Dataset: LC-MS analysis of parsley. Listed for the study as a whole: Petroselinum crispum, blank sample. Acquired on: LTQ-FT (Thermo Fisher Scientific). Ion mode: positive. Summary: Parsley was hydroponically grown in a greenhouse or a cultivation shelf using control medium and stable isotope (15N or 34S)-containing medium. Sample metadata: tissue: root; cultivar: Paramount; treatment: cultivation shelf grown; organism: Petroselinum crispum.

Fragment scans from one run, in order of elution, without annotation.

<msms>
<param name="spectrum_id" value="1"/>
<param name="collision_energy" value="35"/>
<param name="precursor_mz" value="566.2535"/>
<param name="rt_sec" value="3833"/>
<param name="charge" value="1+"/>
<masses>259.259 271.092 275.213 388.360 401.333 404.390 419.249 433.099 436.370 437.331 473.394 491.347 547.418 548.311</masses>
<heights>8 28 8 9 18 12 100 12 8 34 11 12 10 75</heights>
</msms>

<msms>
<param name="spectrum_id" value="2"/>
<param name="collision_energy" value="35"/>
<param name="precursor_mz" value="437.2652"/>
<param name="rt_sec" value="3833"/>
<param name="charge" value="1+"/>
<masses>345.403 381.350 419.309</masses>
<heights>5 7 100</heights>
</msms>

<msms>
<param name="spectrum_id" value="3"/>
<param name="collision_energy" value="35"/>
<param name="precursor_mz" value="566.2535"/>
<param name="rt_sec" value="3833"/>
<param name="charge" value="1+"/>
<masses>178.990 273.095 274.112 388.468 401.242 404.207 419.278 420.283 437.213 438.228 473.296 491.322 548.257 549.316</masses>
<heights>9 10 10 8 21 12 100 28 44 9 12 12 93 27</heights>
</msms>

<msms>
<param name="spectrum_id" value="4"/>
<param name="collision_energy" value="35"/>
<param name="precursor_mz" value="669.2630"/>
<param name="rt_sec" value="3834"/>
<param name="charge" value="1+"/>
<masses>308.112 316.203 362.244 540.352</masses>
<heights>100 4 47 6</heights>
</msms>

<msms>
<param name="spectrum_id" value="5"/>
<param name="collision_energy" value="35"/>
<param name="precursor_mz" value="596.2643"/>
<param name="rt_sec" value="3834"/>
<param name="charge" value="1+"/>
<masses>291.227 436.765 437.427 451.339 468.721 469.366 523.287 548.388 553.482 554.462 565.176 566.220 579.358 580.349</masses>
<heights>6 8 17 14 10 84 10 9 17 6 11 100 14 29</heights>
</msms>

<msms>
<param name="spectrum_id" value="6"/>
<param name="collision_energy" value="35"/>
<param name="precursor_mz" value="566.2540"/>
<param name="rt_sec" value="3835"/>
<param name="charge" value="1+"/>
<masses>259.254 271.109 275.201 388.421 401.323 404.370 419.284 433.121 436.409 437.338 473.269 491.272 547.407 548.284</masses>
<heights>9 36 12 8 21 14 99 17 21 30 15 16 18 100</heights>
</msms>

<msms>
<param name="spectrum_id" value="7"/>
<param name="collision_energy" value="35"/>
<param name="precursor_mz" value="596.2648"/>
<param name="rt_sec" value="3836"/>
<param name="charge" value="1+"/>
<masses>435.241 467.358 503.353 520.482 521.387 552.391 564.221 577.798 578.425</masses>
<heights>11 9 9 7 17 20 100 6 21</heights>
</msms>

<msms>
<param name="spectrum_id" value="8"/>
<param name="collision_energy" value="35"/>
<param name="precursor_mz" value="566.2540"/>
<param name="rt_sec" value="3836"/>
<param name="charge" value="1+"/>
<masses>259.311 274.140 275.171 388.325 401.344 404.273 419.295 420.363 437.175 438.218 473.348 491.313 548.276 549.243</masses>
<heights>9 9 11 9 18 13 74 20 37 8 11 9 100 27</heights>
</msms>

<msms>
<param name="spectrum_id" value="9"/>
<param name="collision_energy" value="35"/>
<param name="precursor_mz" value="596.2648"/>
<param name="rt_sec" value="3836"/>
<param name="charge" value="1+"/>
<masses>291.201 330.334 348.314 437.334 451.412 469.262 523.354 548.502 553.495 565.185 566.347 579.610 580.444</masses>
<heights>6 4 7 17 18 100 10 4 9 10 94 12 29</heights>
</msms>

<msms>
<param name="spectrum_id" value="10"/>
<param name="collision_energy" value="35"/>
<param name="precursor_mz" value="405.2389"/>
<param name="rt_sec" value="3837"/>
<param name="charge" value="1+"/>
<masses>194.991 196.030 197.130 213.100 214.104 239.152 276.201 277.320 294.164 295.237 370.341 387.324 388.288 389.381</masses>
<heights>32 100 25 64 14 29 37 15 25 12 10 97 90 15</heights>
</msms>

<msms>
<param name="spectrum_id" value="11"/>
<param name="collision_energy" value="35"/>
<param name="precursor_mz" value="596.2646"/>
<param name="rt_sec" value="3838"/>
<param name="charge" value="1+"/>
<masses>435.307 467.260 503.311 521.386 552.385 564.253 578.441</masses>
<heights>12 10 7 14 14 100 14</heights>
</msms>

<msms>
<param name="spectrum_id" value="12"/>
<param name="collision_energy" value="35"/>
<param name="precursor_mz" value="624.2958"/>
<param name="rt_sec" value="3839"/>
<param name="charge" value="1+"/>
<masses>188.063 273.199 275.254 286.264 316.315 332.237 373.318 401.282 419.270 495.181 531.267 549.487 588.310 606.268</masses>
<heights>16 22 19 7 13 16 7 44 55 11 7 6 7 100</heights>
</msms>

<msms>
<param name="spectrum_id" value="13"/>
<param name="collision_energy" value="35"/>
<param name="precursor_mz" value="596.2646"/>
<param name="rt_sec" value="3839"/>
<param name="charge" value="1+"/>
<masses>291.144 330.336 348.295 437.135 451.348 469.213 522.377 523.378 548.467 566.226 579.420 580.423</masses>
<heights>8 5 6 18 16 99 5 11 5 100 7 29</heights>
</msms>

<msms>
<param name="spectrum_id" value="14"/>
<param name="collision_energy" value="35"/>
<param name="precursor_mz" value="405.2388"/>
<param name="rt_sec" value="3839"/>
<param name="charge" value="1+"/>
<masses>195.026 196.118 197.150 213.015 214.110 239.113 240.169 276.243 277.265 294.177 295.261 387.313 388.297 389.359</masses>
<heights>32 100 28 64 17 30 12 40 20 20 11 91 97 12</heights>
</msms>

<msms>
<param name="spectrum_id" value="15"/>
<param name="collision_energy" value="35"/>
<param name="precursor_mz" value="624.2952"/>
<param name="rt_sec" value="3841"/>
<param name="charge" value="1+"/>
<masses>188.069 241.221 273.119 275.228 298.249 316.315 332.216 373.337 401.308 419.351 495.428 531.399 549.397 606.256</masses>
<heights>16 7 18 13 7 11 15 8 41 53 7 7 8 100</heights>
</msms>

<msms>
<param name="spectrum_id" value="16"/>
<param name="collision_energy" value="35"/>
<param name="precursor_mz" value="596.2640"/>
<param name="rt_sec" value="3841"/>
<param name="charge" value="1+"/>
<masses>435.356 467.323 503.191 520.554 521.414 552.471 564.290 578.371</masses>
<heights>8 8 5 5 10 10 100 10</heights>
</msms>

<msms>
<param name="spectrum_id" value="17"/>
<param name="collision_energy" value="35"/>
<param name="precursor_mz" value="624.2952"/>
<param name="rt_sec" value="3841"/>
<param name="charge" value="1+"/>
<masses>188.027 214.989 273.218 274.197 275.115 316.262 332.222 401.202 402.386 419.280 420.297 589.267 606.329 607.386</masses>
<heights>22 10 29 7 20 11 16 44 18 59 19 7 100 62</heights>
</msms>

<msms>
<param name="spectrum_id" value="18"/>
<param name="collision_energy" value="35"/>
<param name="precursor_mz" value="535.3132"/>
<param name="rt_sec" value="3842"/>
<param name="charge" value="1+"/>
<masses>288.292 320.269 355.305 389.388 392.321 461.677 473.254 517.312 518.332 526.087</masses>
<heights>19 100 8 24 8 4 5 19 6 6</heights>
</msms>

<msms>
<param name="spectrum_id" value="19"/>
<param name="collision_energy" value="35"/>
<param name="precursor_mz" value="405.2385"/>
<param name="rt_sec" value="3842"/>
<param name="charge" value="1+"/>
<masses>194.997 196.000 197.092 213.075 214.108 239.126 240.179 276.236 277.288 294.188 295.280 387.318 388.321 389.340</masses>
<heights>31 94 29 61 16 27 9 30 15 28 9 98 100 15</heights>
</msms>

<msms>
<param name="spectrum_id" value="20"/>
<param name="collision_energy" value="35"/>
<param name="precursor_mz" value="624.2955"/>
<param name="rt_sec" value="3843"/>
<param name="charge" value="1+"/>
<masses>188.087 241.062 273.181 275.236 298.223 316.280 332.246 401.335 419.313 495.238 531.481 549.384 588.369 606.291</masses>
<heights>18 8 26 19 8 13 11 49 48 10 8 7 9 100</heights>
</msms>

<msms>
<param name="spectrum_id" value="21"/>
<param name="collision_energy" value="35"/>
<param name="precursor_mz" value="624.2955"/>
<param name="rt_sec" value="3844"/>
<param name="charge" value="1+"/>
<masses>179.039 188.082 273.214 274.233 275.262 286.140 316.311 332.204 401.225 402.281 419.227 420.282 606.310 607.338</masses>
<heights>9 30 31 9 25 9 14 14 51 20 63 21 100 50</heights>
</msms>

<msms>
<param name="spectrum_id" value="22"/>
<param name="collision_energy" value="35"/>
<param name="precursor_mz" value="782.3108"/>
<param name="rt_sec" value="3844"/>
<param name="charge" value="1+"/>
<masses>277.293 302.181 359.225 377.255 506.236 578.340 635.368 653.433 707.362 764.207</masses>
<heights>6 6 8 17 18 10 5 100 8 8</heights>
</msms>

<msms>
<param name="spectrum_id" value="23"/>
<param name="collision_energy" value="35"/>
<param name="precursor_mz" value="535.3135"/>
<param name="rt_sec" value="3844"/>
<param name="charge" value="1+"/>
<masses>288.225 320.305 389.242 392.327 485.898 517.302 518.477</masses>
<heights>12 100 11 8 5 10 5</heights>
</msms>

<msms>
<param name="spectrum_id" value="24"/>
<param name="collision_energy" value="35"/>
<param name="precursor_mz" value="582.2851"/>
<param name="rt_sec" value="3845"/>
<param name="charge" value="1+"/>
<masses>277.243 309.277 435.422 453.291 507.161 550.284 563.426 564.318</masses>
<heights>5 11 10 24 5 100 5 18</heights>
</msms>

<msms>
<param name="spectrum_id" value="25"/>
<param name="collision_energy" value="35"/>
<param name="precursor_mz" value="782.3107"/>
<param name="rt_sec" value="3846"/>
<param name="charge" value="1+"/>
<masses>277.246 302.073 359.149 377.203 506.200 578.323 635.370 653.337 707.237 764.400</masses>
<heights>8 6 9 20 20 9 4 100 12 6</heights>
</msms>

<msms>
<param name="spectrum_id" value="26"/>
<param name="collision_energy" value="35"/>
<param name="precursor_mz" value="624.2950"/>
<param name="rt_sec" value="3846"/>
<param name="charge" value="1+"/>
<masses>188.054 241.189 273.176 274.197 275.156 286.061 316.305 332.152 401.236 402.237 419.219 420.312 606.345 607.254</masses>
<heights>25 8 27 11 26 8 15 18 51 34 63 30 100 76</heights>
</msms>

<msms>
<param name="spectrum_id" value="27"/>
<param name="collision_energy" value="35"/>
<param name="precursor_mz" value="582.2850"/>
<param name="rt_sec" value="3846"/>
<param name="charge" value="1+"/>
<masses>277.290 309.314 421.320 435.419 453.344 507.340 550.328 564.330</masses>
<heights>7 11 4 11 29 5 100 15</heights>
</msms>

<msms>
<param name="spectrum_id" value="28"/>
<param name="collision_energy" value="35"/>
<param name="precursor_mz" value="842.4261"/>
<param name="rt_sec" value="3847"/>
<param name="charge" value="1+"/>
<masses>492.370 499.464 517.542 566.507 600.491 610.402 628.464 664.554 703.538 744.486 778.544 788.560 806.541 824.567</masses>
<heights>15 13 15 12 18 19 28 19 24 21 21 33 46 100</heights>
</msms>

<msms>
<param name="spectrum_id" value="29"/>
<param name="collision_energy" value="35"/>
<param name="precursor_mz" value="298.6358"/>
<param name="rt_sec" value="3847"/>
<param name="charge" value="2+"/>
<masses>152.963 233.543 268.731 282.674 412.257 444.230</masses>
<heights>24 13 6 100 25 48</heights>
</msms>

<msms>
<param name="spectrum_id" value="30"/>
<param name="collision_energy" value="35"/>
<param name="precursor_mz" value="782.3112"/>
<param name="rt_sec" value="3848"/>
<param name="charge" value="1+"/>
<masses>277.242 302.152 359.216 377.167 506.226 578.247 653.395 707.305</masses>
<heights>7 8 10 23 20 10 100 9</heights>
</msms>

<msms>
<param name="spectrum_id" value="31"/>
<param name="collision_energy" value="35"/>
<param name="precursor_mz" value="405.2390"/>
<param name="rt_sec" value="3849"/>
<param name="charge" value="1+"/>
<masses>129.994 150.033 195.026 196.080 213.089 239.069 258.295 261.193 276.245 294.146 359.326 370.432 387.288 388.300</masses>
<heights>4 5 26 82 50 24 7 5 28 20 7 8 100 15</heights>
</msms>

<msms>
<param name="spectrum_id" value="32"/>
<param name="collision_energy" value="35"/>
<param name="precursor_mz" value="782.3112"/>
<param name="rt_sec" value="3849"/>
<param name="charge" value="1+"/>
<masses>277.216 285.141 302.197 359.166 377.122 378.191 488.240 506.209 507.302 578.231 653.395 654.378 707.261 764.305</masses>
<heights>7 5 12 13 32 4 5 31 5 8 100 24 8 5</heights>
</msms>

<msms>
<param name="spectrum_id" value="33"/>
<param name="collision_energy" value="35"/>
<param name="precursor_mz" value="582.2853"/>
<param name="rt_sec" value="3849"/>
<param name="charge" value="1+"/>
<masses>277.289 309.331 404.375 421.348 435.405 453.348 507.420 550.401 563.608 564.277</masses>
<heights>6 12 9 9 10 37 7 100 6 21</heights>
</msms>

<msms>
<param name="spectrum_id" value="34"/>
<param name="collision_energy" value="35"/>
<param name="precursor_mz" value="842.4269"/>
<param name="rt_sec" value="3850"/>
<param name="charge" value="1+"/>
<masses>363.334 517.471 600.523 610.531 628.480 664.463 685.540 703.419 731.381 744.594 767.749 788.464 806.531 824.542</masses>
<heights>8 9 13 11 16 19 8 14 10 13 9 22 27 100</heights>
</msms>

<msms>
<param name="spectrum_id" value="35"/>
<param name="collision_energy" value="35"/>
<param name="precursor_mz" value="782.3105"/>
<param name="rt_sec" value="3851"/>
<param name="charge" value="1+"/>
<masses>277.228 285.090 302.076 359.157 377.164 488.255 506.272 507.287 578.261 653.342 654.376 707.318 764.299</masses>
<heights>8 4 12 14 30 5 30 5 9 100 24 9 5</heights>
</msms>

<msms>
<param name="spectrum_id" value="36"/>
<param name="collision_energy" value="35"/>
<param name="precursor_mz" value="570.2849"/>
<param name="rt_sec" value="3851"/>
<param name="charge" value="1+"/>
<masses>263.091 405.354 423.281 441.227 495.305 551.567 552.304</masses>
<heights>7 55 100 70 24 5 7</heights>
</msms>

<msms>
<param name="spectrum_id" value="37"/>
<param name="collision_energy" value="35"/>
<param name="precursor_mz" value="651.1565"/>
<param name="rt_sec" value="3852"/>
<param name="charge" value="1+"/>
<masses>271.110 433.136 519.242 565.212 632.513</masses>
<heights>100 7 63 7 5</heights>
</msms>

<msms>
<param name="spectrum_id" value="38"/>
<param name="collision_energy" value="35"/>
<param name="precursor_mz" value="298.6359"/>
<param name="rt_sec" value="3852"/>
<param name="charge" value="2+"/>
<masses>153.114 233.552 268.717 282.643 412.194 444.175</masses>
<heights>24 16 9 100 26 49</heights>
</msms>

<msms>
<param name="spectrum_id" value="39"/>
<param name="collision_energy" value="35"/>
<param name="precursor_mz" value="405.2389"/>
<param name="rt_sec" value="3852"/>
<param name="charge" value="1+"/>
<masses>195.024 196.026 213.077 239.146 258.254 276.260 294.258 359.202 370.340 387.282 388.274</masses>
<heights>24 65 42 18 5 19 15 6 8 100 13</heights>
</msms>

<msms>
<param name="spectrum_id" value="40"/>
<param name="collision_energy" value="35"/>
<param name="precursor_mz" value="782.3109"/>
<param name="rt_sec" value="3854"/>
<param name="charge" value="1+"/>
<masses>277.234 285.112 302.115 359.164 377.143 378.136 488.273 506.252 507.290 578.398 653.413 654.417 707.319 764.374</masses>
<heights>8 6 12 13 33 4 4 29 5 7 100 19 10 5</heights>
</msms>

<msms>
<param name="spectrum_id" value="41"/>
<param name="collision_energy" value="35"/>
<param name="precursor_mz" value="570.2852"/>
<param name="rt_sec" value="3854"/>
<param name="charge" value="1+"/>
<masses>263.218 405.350 423.256 441.208 495.355 552.318</masses>
<heights>6 55 100 67 25 7</heights>
</msms>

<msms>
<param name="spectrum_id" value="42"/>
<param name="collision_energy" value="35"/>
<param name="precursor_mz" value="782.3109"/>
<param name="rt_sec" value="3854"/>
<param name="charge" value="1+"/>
<masses>277.241 302.109 303.079 359.185 360.189 377.128 378.152 506.236 507.224 579.305 653.542 654.409 655.381 708.321</masses>
<heights>7 10 8 10 7 26 19 20 22 8 25 100 47 12</heights>
</msms>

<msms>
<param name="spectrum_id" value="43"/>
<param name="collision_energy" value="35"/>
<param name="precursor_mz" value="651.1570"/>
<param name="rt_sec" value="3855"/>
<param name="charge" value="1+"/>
<masses>271.167 433.117 519.177 565.112 633.277</masses>
<heights>100 6 74 7 4</heights>
</msms>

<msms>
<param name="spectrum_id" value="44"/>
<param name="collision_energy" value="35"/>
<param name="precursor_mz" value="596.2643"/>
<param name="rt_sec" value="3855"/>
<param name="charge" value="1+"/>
<masses>435.317 436.355 467.356 503.335 520.594 521.370 522.365 552.317 553.432 564.389 565.254 578.285 579.384 588.010</masses>
<heights>5 10 5 5 10 12 6 58 54 30 100 7 14 4</heights>
</msms>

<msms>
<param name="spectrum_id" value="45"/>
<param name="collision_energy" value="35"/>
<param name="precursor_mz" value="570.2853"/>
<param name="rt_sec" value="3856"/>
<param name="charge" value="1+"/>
<masses>263.201 405.318 423.299 441.277 495.354 552.368</masses>
<heights>6 54 100 66 26 9</heights>
</msms>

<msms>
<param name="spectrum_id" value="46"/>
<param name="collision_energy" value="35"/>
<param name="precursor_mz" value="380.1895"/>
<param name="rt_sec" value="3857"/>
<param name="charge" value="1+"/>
<masses>121.912 129.022 198.056 241.200 259.247 273.217 275.272 316.345 334.229 348.318 361.233 362.340 363.339 370.860</masses>
<heights>31 7 7 45 15 7 41 9 10 25 15 100 18 14</heights>
</msms>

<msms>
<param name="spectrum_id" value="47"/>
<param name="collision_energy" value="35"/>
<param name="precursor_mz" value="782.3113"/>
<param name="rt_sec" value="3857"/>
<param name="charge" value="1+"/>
<masses>277.202 302.099 359.131 377.163 378.161 379.183 506.232 507.224 508.295 579.357 653.517 654.413 655.392 708.293</masses>
<heights>6 11 11 26 17 7 22 22 9 7 24 100 41 13</heights>
</msms>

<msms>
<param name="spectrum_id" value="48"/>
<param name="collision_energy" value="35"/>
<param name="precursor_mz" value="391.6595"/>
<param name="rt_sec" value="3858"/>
<masses>148.984 166.993 260.736 277.228 279.058 327.190 340.258 342.318 345.333 354.220 360.314 373.377 377.094 382.757</masses>
<heights>62 15 8 10 20 12 15 6 8 100 7 20 6 38</heights>
</msms>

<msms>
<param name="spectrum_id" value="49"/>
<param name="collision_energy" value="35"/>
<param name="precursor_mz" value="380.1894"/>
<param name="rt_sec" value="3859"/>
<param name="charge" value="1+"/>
<masses>121.923 129.116 175.969 181.054 241.202 259.223 273.173 275.109 316.228 320.167 334.286 348.297 361.729 362.371</masses>
<heights>19 9 8 5 100 7 18 71 6 5 9 19 27 69</heights>
</msms>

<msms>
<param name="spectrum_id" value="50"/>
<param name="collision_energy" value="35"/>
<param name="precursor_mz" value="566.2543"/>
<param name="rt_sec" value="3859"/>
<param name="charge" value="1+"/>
<masses>271.074 273.231 316.169 388.375 401.371 404.337 419.244 433.111 434.216 436.409 437.348 473.298 491.367 548.326</masses>
<heights>39 10 8 12 20 18 53 15 7 12 19 14 13 100</heights>
</msms>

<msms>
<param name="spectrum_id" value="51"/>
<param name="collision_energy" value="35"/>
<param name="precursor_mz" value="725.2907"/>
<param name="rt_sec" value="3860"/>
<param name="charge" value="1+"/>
<masses>527.253 578.372 596.406</masses>
<heights>5 18 100</heights>
</msms>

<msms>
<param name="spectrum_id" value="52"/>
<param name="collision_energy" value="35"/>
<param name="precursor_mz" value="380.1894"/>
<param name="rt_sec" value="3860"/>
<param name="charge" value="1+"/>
<masses>201.051 219.062 242.204 250.215 252.150 259.262 323.137 335.249 348.312 349.340 362.302 363.349 364.264 371.918</masses>
<heights>14 12 27 8 8 9 8 18 44 14 22 100 28 11</heights>
</msms>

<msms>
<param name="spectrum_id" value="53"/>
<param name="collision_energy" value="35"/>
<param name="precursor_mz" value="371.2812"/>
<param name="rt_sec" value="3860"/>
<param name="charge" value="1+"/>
<masses>148.061 174.050 204.177 214.132 270.317 286.243 312.356 325.292 337.397 354.353</masses>
<heights>5 6 4 4 5 62 18 9 15 100</heights>
</msms>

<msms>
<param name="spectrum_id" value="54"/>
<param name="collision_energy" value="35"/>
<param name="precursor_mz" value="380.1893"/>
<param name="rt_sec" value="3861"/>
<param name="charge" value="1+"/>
<masses>121.930 129.017 176.088 241.145 259.283 273.218 275.215 293.237 305.184 316.320 334.297 348.382 350.416 362.170</masses>
<heights>25 7 9 96 9 26 84 9 5 8 15 28 8 100</heights>
</msms>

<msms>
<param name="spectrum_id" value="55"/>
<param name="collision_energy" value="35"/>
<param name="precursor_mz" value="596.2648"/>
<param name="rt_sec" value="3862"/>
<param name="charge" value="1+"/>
<masses>435.313 466.339 477.357 520.357 521.303 552.337 564.232 578.358</masses>
<heights>7 5 4 20 6 100 63 7</heights>
</msms>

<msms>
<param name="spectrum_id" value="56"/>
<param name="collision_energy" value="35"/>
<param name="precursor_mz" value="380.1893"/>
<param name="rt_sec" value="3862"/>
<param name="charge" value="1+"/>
<masses>201.006 219.105 241.131 242.116 251.067 276.268 294.293 321.384 334.285 335.322 348.382 349.350 350.352 363.170</masses>
<heights>13 12 15 27 8 39 9 9 9 16 14 10 8 100</heights>
</msms>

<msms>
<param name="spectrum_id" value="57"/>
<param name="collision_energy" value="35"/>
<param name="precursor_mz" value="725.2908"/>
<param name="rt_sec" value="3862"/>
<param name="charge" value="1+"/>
<masses>527.330 578.322 596.313</masses>
<heights>5 16 100</heights>
</msms>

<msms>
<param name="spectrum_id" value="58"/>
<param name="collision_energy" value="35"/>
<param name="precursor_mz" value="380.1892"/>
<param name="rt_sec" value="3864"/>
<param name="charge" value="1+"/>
<masses>198.120 200.984 234.159 241.075 242.173 274.163 276.228 318.377 321.278 334.338 348.304 362.418 363.287 364.283</masses>
<heights>9 10 6 7 54 13 25 7 11 10 26 24 100 11</heights>
</msms>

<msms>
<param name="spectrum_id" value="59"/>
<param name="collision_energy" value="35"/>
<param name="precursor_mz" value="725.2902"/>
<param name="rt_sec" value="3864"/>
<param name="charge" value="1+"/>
<masses>527.335 578.355 596.343</masses>
<heights>5 18 100</heights>
</msms>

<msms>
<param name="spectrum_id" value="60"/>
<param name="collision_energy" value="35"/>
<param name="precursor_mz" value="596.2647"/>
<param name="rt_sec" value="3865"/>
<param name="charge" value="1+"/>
<masses>435.278 466.306 477.381 520.347 521.354 552.392 564.218</masses>
<heights>5 5 4 22 7 100 40</heights>
</msms>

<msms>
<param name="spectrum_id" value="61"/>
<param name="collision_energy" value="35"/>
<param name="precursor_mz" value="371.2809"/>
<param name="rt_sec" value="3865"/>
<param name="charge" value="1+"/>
<masses>148.018 174.014 204.091 270.215 286.336 312.289 325.314 329.324 337.350 354.294</masses>
<heights>5 5 5 5 62 17 9 10 14 100</heights>
</msms>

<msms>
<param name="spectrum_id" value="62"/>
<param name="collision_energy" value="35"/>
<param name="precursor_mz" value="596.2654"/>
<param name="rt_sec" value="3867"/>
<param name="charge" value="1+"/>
<masses>435.339 466.331 520.342 521.318 552.338 564.270 578.380</masses>
<heights>4 6 21 7 100 35 4</heights>
</msms>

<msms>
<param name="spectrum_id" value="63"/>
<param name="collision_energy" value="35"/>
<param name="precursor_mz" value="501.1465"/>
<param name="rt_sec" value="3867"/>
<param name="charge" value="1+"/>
<masses>162.920 297.902 303.161 320.760 325.052 339.130 396.945 435.804 446.991 481.138 482.350 483.104 490.897 491.891</masses>
<heights>25 19 34 100 44 31 21 32 23 19 45 76 25 49</heights>
</msms>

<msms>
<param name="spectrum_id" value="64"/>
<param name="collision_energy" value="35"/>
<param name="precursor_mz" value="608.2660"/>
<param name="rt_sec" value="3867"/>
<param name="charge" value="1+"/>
<masses>301.111 358.321 376.324 430.316 461.261 505.346 533.249 564.328 572.393 590.304</masses>
<heights>6 11 6 11 23 4 100 10 6 22</heights>
</msms>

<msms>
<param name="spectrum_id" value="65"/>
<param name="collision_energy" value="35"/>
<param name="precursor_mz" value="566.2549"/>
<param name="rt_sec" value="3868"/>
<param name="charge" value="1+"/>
<masses>271.171 272.203 273.198 275.210 388.380 401.204 404.236 419.317 433.087 437.359 473.355 491.283 548.189 556.611</masses>
<heights>27 12 6 7 10 15 12 28 13 11 11 10 100 7</heights>
</msms>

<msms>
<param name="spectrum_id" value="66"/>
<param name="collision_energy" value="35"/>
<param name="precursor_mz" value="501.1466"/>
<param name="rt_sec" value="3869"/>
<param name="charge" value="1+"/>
<masses>163.188 169.996 268.168 321.003 327.065 338.993 427.255 434.247 469.315 482.791 483.440 484.491 491.796 492.408</masses>
<heights>7 6 7 76 10 61 18 7 19 100 33 9 10 19</heights>
</msms>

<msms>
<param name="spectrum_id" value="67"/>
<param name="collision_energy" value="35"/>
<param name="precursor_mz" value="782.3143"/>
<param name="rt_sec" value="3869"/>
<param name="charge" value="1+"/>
<masses>277.281 302.175 359.253 377.209 506.203 578.285 635.444 653.379 707.375 764.154</masses>
<heights>8 7 9 23 18 9 8 100 8 6</heights>
</msms>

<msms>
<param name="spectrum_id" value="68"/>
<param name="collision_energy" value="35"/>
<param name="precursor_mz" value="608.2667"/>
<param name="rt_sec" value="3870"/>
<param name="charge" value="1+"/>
<masses>301.272 358.253 376.323 430.242 461.313 505.378 533.310 564.418 572.369 590.455</masses>
<heights>7 11 6 11 22 5 100 9 8 20</heights>
</msms>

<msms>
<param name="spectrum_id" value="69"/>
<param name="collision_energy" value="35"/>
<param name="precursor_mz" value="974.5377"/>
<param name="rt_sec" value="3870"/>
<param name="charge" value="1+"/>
<masses>691.350 827.426 883.893 956.828</masses>
<heights>67 80 70 100</heights>
</msms>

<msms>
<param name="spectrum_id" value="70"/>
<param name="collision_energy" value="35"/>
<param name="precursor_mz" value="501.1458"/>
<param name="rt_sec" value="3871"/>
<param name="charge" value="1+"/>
<masses>162.859 271.172 303.097 309.176 320.013 320.877 322.229 325.140 339.072 425.445 444.996 482.945 484.204 492.594</masses>
<heights>32 5 6 14 15 50 5 20 33 7 6 100 10 7</heights>
</msms>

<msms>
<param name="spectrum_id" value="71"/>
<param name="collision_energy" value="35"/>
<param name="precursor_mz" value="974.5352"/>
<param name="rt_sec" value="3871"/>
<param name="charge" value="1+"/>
<masses>613.168 734.213 809.418 812.058 859.560 930.285 956.254</masses>
<heights>35 85 61 55 65 100 40</heights>
</msms>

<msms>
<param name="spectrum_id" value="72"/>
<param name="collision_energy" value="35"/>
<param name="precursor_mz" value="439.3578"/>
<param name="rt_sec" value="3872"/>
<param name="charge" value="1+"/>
<masses>189.221 191.087 201.205 203.166 205.077 217.237 231.176 245.237 247.084 249.212 379.126 393.401 421.403</masses>
<heights>5 100 10 40 8 18 7 7 9 16 7 31 13</heights>
</msms>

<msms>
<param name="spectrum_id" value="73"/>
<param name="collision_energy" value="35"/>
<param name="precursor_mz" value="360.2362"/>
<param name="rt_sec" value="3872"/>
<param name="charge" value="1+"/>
<masses>298.233 315.236 342.308</masses>
<heights>100 5 12</heights>
</msms>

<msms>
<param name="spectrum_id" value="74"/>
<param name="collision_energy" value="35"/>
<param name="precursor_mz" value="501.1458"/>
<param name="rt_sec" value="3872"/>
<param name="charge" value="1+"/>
<masses>162.871 177.055 320.784 322.132 326.362 339.927 382.184 416.319 437.699 439.392 454.962 463.385 483.927 494.078</masses>
<heights>17 11 19 16 9 12 11 10 12 13 12 16 100 9</heights>
</msms>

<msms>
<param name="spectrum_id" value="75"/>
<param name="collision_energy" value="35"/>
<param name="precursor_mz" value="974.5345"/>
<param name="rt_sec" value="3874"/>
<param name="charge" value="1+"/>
<masses>909.141 928.225 956.373</masses>
<heights>100 49 86</heights>
</msms>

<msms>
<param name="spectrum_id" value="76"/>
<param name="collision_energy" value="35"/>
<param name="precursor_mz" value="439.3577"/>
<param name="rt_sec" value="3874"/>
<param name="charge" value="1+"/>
<masses>135.035 189.161 191.091 201.171 203.129 205.112 217.197 231.179 245.276 247.146 249.156 379.121 393.411 421.420</masses>
<heights>5 7 100 9 33 8 16 5 7 7 16 4 31 10</heights>
</msms>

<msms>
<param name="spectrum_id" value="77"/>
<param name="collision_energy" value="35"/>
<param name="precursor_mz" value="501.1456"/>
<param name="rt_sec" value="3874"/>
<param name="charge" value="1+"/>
<masses>274.826 321.112 322.121 336.112 339.260 340.029 432.450 437.242 446.745 458.332 484.069 485.740 492.809 493.478</masses>
<heights>9 23 18 12 20 27 9 13 10 14 100 14 31 10</heights>
</msms>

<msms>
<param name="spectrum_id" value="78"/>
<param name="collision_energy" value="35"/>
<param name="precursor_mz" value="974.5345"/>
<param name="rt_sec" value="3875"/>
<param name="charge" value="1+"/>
<masses>451.351 827.487 917.850 927.395 953.728 957.661</masses>
<heights>75 77 65 71 100 83</heights>
</msms>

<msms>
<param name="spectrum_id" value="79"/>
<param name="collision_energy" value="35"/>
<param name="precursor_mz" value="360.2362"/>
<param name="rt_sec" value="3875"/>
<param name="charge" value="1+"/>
<masses>298.300 314.338 332.287 342.304</masses>
<heights>100 4 4 10</heights>
</msms>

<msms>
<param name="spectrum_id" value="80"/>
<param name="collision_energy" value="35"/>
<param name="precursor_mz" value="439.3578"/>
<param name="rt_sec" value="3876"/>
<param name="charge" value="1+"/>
<masses>189.191 191.119 201.199 203.217 205.198 217.236 231.172 245.298 247.149 249.120 261.158 379.141 393.416 421.360</masses>
<heights>5 100 8 39 8 16 6 7 7 16 4 6 30 8</heights>
</msms>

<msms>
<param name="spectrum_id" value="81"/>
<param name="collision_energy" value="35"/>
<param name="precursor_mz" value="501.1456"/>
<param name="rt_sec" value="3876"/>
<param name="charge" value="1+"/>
<masses>162.965 292.325 320.961 321.950 326.038 339.089 340.079 441.279 458.435 480.252 483.502 484.313 485.350 493.448</masses>
<heights>35 19 47 100 35 34 48 19 25 14 66 67 29 39</heights>
</msms>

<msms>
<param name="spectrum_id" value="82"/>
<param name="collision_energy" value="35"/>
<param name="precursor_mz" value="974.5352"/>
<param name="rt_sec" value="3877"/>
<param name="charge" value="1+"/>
<masses>323.403 427.341 497.573 611.072 812.278 915.597 931.612 957.549</masses>
<heights>23 28 18 27 19 16 21 100</heights>
</msms>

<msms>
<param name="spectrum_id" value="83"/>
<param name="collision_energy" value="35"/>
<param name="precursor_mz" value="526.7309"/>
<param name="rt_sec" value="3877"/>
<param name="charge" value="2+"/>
<masses>332.309 347.209 355.049 381.361 397.313 424.762 432.284 462.235 482.397 483.132 489.638 508.431 509.296 510.321</masses>
<heights>54 35 25 31 100 35 21 19 31 29 27 91 31 18</heights>
</msms>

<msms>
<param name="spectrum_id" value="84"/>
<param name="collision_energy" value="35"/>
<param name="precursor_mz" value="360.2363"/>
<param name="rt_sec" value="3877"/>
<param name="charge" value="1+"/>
<masses>298.323 341.356 342.340 343.349</masses>
<heights>100 16 13 7</heights>
</msms>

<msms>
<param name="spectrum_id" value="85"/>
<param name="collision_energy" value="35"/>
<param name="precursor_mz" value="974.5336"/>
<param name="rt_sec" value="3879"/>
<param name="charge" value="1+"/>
<masses>854.891 957.344</masses>
<heights>100 74</heights>
</msms>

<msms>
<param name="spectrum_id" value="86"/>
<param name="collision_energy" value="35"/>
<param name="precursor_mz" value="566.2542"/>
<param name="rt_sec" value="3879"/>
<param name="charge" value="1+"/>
<masses>271.143 272.167 316.263 388.323 401.264 404.299 419.276 433.212 437.163 473.288 491.322 547.747 548.378 556.712</masses>
<heights>24 5 6 7 11 11 26 14 100 10 21 24 53 13</heights>
</msms>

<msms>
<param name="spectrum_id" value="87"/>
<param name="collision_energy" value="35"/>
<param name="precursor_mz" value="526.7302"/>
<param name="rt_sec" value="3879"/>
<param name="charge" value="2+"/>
<masses>275.202 347.123 350.539 362.037 379.253 430.181 453.086 461.932 482.259 490.122 508.431 509.469 744.780 833.425</masses>
<heights>18 30 14 18 17 23 39 23 23 16 100 34 14 13</heights>
</msms>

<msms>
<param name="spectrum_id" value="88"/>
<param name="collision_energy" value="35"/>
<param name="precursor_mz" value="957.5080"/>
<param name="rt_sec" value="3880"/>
<masses>533.287 608.934 654.835 681.204 913.388 937.681 939.419 942.165</masses>
<heights>55 61 44 92 100 61 45 87</heights>
</msms>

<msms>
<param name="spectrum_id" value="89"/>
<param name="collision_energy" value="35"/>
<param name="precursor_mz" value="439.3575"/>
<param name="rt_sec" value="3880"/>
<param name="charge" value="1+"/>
<masses>191.216 192.239 201.145 202.245 203.226 204.189 206.175 217.106 218.200 232.154 394.309 421.784 422.475 430.995</masses>
<heights>100 71 9 12 38 36 11 11 17 11 77 9 54 10</heights>
</msms>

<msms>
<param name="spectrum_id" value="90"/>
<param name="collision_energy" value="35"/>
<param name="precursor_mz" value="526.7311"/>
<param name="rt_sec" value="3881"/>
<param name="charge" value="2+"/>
<masses>262.067 276.292 314.242 332.165 358.403 376.522 397.358 431.372 443.875 482.539 489.377 490.435 508.419 509.397</masses>
<heights>19 39 37 25 18 17 75 20 29 60 55 52 100 90</heights>
</msms>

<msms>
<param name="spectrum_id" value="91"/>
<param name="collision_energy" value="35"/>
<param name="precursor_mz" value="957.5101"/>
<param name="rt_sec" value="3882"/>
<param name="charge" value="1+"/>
<masses>649.751 795.324 810.853 815.855</masses>
<heights>45 100 61 56</heights>
</msms>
